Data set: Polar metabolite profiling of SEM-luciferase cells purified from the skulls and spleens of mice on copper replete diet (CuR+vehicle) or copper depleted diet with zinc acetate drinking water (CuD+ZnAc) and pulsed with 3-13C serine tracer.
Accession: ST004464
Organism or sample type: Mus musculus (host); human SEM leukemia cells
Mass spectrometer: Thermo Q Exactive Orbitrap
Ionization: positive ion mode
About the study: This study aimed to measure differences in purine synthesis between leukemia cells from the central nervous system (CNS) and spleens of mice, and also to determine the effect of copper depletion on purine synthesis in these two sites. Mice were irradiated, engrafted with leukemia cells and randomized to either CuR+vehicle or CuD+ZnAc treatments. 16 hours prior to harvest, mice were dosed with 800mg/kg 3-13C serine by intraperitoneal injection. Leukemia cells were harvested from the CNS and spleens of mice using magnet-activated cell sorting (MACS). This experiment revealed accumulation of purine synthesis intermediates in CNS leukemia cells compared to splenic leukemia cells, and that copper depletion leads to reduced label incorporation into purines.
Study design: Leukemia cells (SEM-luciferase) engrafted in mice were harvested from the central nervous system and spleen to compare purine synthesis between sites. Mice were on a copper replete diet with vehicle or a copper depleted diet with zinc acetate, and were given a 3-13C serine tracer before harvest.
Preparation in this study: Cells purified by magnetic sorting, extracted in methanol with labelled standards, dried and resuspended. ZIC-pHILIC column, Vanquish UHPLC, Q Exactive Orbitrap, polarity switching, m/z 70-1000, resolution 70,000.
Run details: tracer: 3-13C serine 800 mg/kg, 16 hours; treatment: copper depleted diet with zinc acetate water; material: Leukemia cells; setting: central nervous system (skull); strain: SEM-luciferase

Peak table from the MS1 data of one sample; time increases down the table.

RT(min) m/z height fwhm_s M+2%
9.68 896.082 3.4e5 5 -
9.68 632.993 1.9e5 9 -
9.70 945.072 8.8e5 7 -
9.70 755.059 7.7e5 6 -
9.70 858.579 4.0e5 11 -
9.70 695.538 3.6e5 5 -
9.70 105.104 3.2e5 34 -
9.70 796.590 2.0e5 26 -
9.70 187.079 1.6e5 10 -
9.72 684.548 5.6e5 6 -
9.72 733.537 3.7e5 5 -
9.72 491.978 3.1e5 17 -
9.72 874.559 2.7e5 5 -
9.72 826.029 2.5e5 8 -
9.72 204.132 1.9e5 9 -
9.72 164.011 1.6e5 9 -
9.72 350.310 1.5e5 7 -
9.72 784.553 1.4e5 9 -
9.74 685.009 4.8e5 10 -
9.74 232.136 2.5e5 21 -
9.76 761.005 7.8e5 8 -
9.76 902.029 7.1e5 7 -
9.76 352.304 4.6e5 233 -
9.76 230.061 2.7e5 30 -
9.76 419.092 2.4e5 14 -
9.76 210.074 2.3e5 21 -
9.76 309.029 2.3e5 36 -
9.76 247.087 2.2e5 9 -
9.76 506.058 2.0e5 14 -
9.76 752.483 1.8e5 52 -
9.76 140.034 1.7e5 9 -
9.76 184.096 1.5e5 10 -
9.76 178.070 1.4e5 20 -
9.78 221.074 1.2e6 15 -
9.78 104.110 6.2e5 23 -
9.78 543.989 5.1e5 7 -
9.78 522.008 4.7e5 10 -
9.78 278.089 3.0e5 15 -
9.78 142.072 2.8e5 13 -
9.78 214.069 2.7e5 55 -
9.78 248.071 2.4e5 20 -
9.78 297.073 2.3e5 10 -
9.78 858.985 2.3e5 6 -
9.78 297.123 1.9e5 67 -
9.78 196.060 1.8e5 75 -
9.78 619.985 1.7e5 9 -
9.78 362.079 1.6e5 8 -
9.80 179.981 7.2e5 31 -
9.80 422.956 4.7e5 20 -
9.80 545.952 4.3e5 11 -
9.80 641.966 2.7e5 9 -
9.80 782.988 2.5e5 7 -
9.80 104.078 1.7e5 17 -
9.80 258.655 1.6e5 24 -
9.80 104.112 1.5e5 11 -
9.80 142.122 1.4e5 6 -
9.82 235.088 1.1e6 31 -
9.82 120.966 1.1e6 32 -
9.82 402.982 3.6e5 11 -
9.82 844.407 2.9e5 22 -
9.82 104.111 2.6e5 15 -
9.82 403.096 2.2e5 32 -
9.82 607.066 2.0e5 13 -
9.82 467.054 2.0e5 8 -
9.82 203.061 1.7e5 13 -
9.82 115.050 1.6e5 15 -
9.82 71.938 1.5e5 58 -
9.83 146.080 8.2e5 39 -
9.83 299.958 3.9e5 16 -
9.83 747.083 3.7e5 9 -
9.83 443.917 2.6e5 11 -
9.83 164.055 1.6e5 16 -
9.83 314.063 1.4e5 9 -
9.85 253.098 8.8e5 88 -
9.85 232.077 2.1e5 23 -
9.85 533.353 1.3e5 6 -
9.87 606.062 1.0e6 11 -
9.87 160.060 5.9e5 28 -
9.87 185.989 4.6e5 30 -
9.87 502.914 4.1e5 13 -
9.87 283.957 2.7e5 23 -
9.87 307.054 2.4e5 37 -
9.87 486.956 2.2e5 10 -
9.87 200.127 1.6e5 37 -
9.87 577.380 1.5e5 16 -
9.87 366.281 1.3e5 5 -
9.87 142.086 1.2e5 17 -
9.89 175.071 7.0e5 29 -
9.89 649.431 7.0e5 31 -
9.89 379.917 3.7e5 13 -
9.89 459.876 3.6e5 8 -
9.89 97.028 3.0e5 9 -
9.89 281.130 2.9e5 54 -
9.89 487.030 2.7e5 13 -
9.89 295.091 2.7e5 23 -
9.89 209.152 2.0e5 122 -
9.89 71.939 1.9e5 30 -
9.89 263.068 1.9e5 60 -
9.89 336.880 1.6e5 7 -
9.89 350.310 1.5e5 40 -
